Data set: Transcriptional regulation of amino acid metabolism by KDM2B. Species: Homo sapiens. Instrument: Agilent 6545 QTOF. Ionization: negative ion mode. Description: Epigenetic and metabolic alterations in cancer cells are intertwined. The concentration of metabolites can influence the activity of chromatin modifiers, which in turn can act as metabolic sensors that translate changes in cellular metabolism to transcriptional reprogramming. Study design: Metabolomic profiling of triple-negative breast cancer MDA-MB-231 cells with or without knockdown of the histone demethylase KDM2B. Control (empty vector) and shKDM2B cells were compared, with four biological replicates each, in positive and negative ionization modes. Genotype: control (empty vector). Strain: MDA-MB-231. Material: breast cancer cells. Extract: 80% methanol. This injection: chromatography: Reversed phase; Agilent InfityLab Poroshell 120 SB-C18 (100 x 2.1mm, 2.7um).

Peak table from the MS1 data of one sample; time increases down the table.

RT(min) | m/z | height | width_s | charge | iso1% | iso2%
13.06 | 481.031 | 1.1e5 | 6 | - | - | -
13.06 | 344.997 | 1.0e5 | 67 | - | - | -
13.06 | 304.213 | 8.8e4 | 6 | 1 | 15 | -
13.06 | 272.187 | 4.9e4 | 5 | - | - | -
13.08 | 318.146 | 2.4e5 | 4 | - | - | -
13.08 | 513.018 | 1.1e5 | 180 | - | - | -
13.08 | 363.008 | 1.0e5 | 148 | - | - | -
13.08 | 357.175 | 4.6e4 | 5 | - | - | -
13.08 | 300.182 | 3.9e4 | 3 | - | - | -
13.10 | 531.010 | 9.1e4 | 55 | - | - | -
13.10 | 303.057 | 7.4e4 | 4 | - | - | -
13.11 | 223.134 | 9.9e4 | 5 | - | - | -
13.11 | 521.044 | 5.6e4 | 8 | - | - | -
13.11 | 549.019 | 4.4e4 | 4 | - | - | -
13.12 | 431.229 | 3.0e5 | 4 | - | - | -
13.12 | 527.034 | 9.4e4 | 83 | - | - | -
13.12 | 524.244 | 6.3e4 | 6 | - | - | -
13.12 | 269.002 | 4.6e4 | 17 | - | - | -
13.13 | 332.042 | 1.0e5 | 404 | - | - | -
13.13 | 293.004 | 3.8e4 | 5 | - | - | -
13.14 | 417.017 | 1.7e5 | 118 | - | - | -
13.14 | 139.996 | 1.4e5 | 356 | - | - | -
13.14 | 338.989 | 1.3e5 | 12 | 1 | 15 | -
13.14 | 313.148 | 6.0e4 | 15 | - | - | -
13.14 | 283.191 | 5.4e4 | 23 | - | - | -
13.16 | 487.020 | 2.9e5 | 104 | 1 | 22 | -
13.16 | 322.993 | 1.6e5 | 35 | 1 | 10 | -
13.16 | 343.000 | 1.5e5 | 45 | - | - | -
13.16 | 370.995 | 1.4e5 | 77 | - | - | -
13.16 | 421.011 | 1.4e5 | 155 | 1 | 16 | -
13.16 | 471.008 | 1.2e5 | 129 | - | - | -
13.16 | 368.998 | 1.1e5 | 14 | - | - | -
13.16 | 245.002 | 8.1e4 | 5 | - | - | -
13.16 | 625.033 | 3.8e4 | 13 | - | - | -
13.17 | 440.998 | 2.4e5 | 108 | - | - | -
13.17 | 162.838 | 2.2e5 | 11 | - | - | -
13.17 | 160.841 | 2.0e5 | 35 | - | - | -
13.17 | 481.013 | 1.4e5 | 111 | - | - | -
13.17 | 511.040 | 1.1e5 | 82 | - | - | -
13.17 | 445.012 | 1.1e5 | 128 | - | - | -
13.17 | 458.990 | 1.0e5 | 24 | - | - | -
13.17 | 367.001 | 9.2e4 | 79 | - | - | -
13.17 | 525.019 | 8.5e4 | 49 | - | - | -
13.17 | 502.039 | 3.6e4 | 82 | - | - | -
13.18 | 472.224 | 1.0e5 | 5 | - | - | -
13.18 | 381.017 | 9.5e4 | 43 | - | - | -
13.18 | 289.178 | 3.6e4 | 5 | - | - | -
13.19 | 437.240 | 2.2e5 | 5 | 1 | 23 | -
13.19 | 563.017 | 7.8e4 | 63 | - | - | -
13.19 | 501.188 | 7.0e4 | 7 | 1 | 35 | -
13.19 | 541.030 | 6.9e4 | 8 | - | - | -
13.19 | 488.238 | 5.1e4 | 4 | - | - | -
13.19 | 1170.756 | 4.6e4 | 4 | 1 | 88 | -
13.19 | 470.033 | 4.3e4 | 71 | - | - | -
13.19 | 452.042 | 4.0e4 | 58 | - | - | -
13.19 | 1160.727 | 3.9e4 | 4 | 1 | 52 | -
13.19 | 637.033 | 3.6e4 | 29 | - | - | -
13.20 | 473.004 | 2.3e5 | 109 | - | - | -
13.20 | 483.008 | 2.0e5 | 124 | - | - | -
13.20 | 406.996 | 1.1e5 | 119 | - | - | -
13.20 | 485.025 | 1.0e5 | 57 | - | - | -
13.20 | 457.031 | 9.0e4 | 82 | - | - | -
13.20 | 164.835 | 8.0e4 | 4 | - | - | -
13.20 | 288.035 | 8.0e4 | 461 | - | - | -
13.20 | 549.019 | 5.9e4 | 7 | - | - | -
13.20 | 464.277 | 5.2e4 | 5 | - | - | -
13.20 | 506.015 | 4.2e4 | 19 | - | - | -
13.20 | 320.162 | 3.7e4 | 3 | - | - | -
13.21 | 515.015 | 1.6e5 | 121 | - | - | -
13.21 | 255.160 | 1.2e5 | 4 | 1 | 19 | -
13.21 | 443.015 | 1.1e5 | 150 | - | - | -
13.21 | 399.007 | 1.1e5 | 97 | - | - | -
13.21 | 545.026 | 1.0e5 | 102 | - | - | -
13.21 | 432.232 | 8.4e4 | 4 | - | - | -
13.21 | 591.047 | 6.0e4 | 84 | - | - | -
13.24 | 96.959 | 3.2e5 | 8 | - | - | -
13.24 | 337.009 | 1.4e5 | 53 | - | - | -
13.24 | 411.008 | 1.1e5 | 110 | - | - | -
13.24 | 331.046 | 9.0e4 | 23 | - | - | -
13.24 | 531.010 | 8.8e4 | 14 | - | - | -
13.24 | 581.005 | 5.0e4 | 21 | - | - | -
13.25 | 397.011 | 1.2e5 | 46 | - | - | -
13.25 | 577.031 | 9.2e4 | 76 | - | - | -
13.26 | 285.171 | 1.2e5 | 3 | 1 | 15 | -
13.26 | 463.023 | 1.0e5 | 4 | 1 | 16 | -
13.26 | 399.026 | 1.0e5 | 8 | - | - | -
13.26 | 271.192 | 8.5e4 | 7 | 1 | 17 | -
13.26 | 507.029 | 7.6e4 | 73 | - | - | -
13.26 | 162.981 | 6.0e4 | 6 | - | - | -
13.26 | 456.018 | 5.6e4 | 58 | - | - | -
13.26 | 180.899 | 4.6e4 | 8 | - | - | -
13.27 | 461.043 | 9.7e4 | 5 | - | - | -
13.28 | 268.986 | 7.9e4 | 5 | - | - | -
13.28 | 541.051 | 5.7e4 | 10 | - | - | -
13.29 | 333.077 | 3.5e5 | 5 | - | - | -
13.29 | 477.018 | 9.4e4 | 108 | - | - | -
13.30 | 393.063 | 1.7e5 | 5 | 1 | 24 | -
13.30 | 264.990 | 1.5e5 | 3 | - | - | -
13.31 | 283.101 | 2.1e5 | 6 | 1 | 17 | -
13.31 | 160.976 | 5.7e4 | 12 | - | - | -
